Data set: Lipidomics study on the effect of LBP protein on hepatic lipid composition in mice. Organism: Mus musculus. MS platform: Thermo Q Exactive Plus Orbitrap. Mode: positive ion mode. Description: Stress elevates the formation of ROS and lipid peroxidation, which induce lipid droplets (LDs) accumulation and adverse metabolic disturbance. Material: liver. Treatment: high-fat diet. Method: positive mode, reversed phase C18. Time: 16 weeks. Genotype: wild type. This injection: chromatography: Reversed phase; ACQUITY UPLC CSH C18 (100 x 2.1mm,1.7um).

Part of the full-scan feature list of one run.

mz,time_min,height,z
256.2644,17.24,3.3e5,-
286.2386,17.24,2.7e5,-
944.8680,17.24,2.7e5,-
942.8487,17.24,2.6e5,1
438.3808,17.24,2.5e5,-
311.2591,17.24,2.3e5,-
624.2391,17.24,1.7e5,-
330.2648,17.24,1.5e5,-
759.2259,17.24,1.5e5,-
614.4877,17.24,1.2e5,-
288.2544,17.24,1.2e5,-
257.1755,17.24,1.1e5,-
295.2644,17.24,1.0e5,-
764.5772,17.26,5.3e5,1
750.5624,17.26,4.0e5,1
331.1616,17.26,3.1e5,-
482.4068,17.26,2.7e5,-
380.2152,17.26,2.6e5,-
329.0061,17.26,2.3e5,-
478.3909,17.26,2.2e5,-
366.1995,17.26,2.1e5,-
570.4597,17.26,1.9e5,-
512.4179,17.26,1.8e5,-
226.9523,17.26,1.8e5,-
556.4442,17.26,1.8e5,-
798.7479,17.26,1.7e5,-
455.3897,17.26,1.6e5,-
300.2626,17.26,1.2e5,-
432.2821,17.26,1.1e5,-
265.0044,17.26,1.1e5,-
436.3439,17.26,1.1e5,-
684.2060,17.29,6.3e5,-
392.2890,17.29,3.2e5,-
295.9575,17.29,2.3e5,-
317.1459,17.29,2.1e5,-
424.3648,17.29,1.8e5,-
353.2694,17.29,1.7e5,-
758.2247,17.29,1.6e5,-
492.4069,17.29,1.6e5,-
291.1964,17.29,1.5e5,-
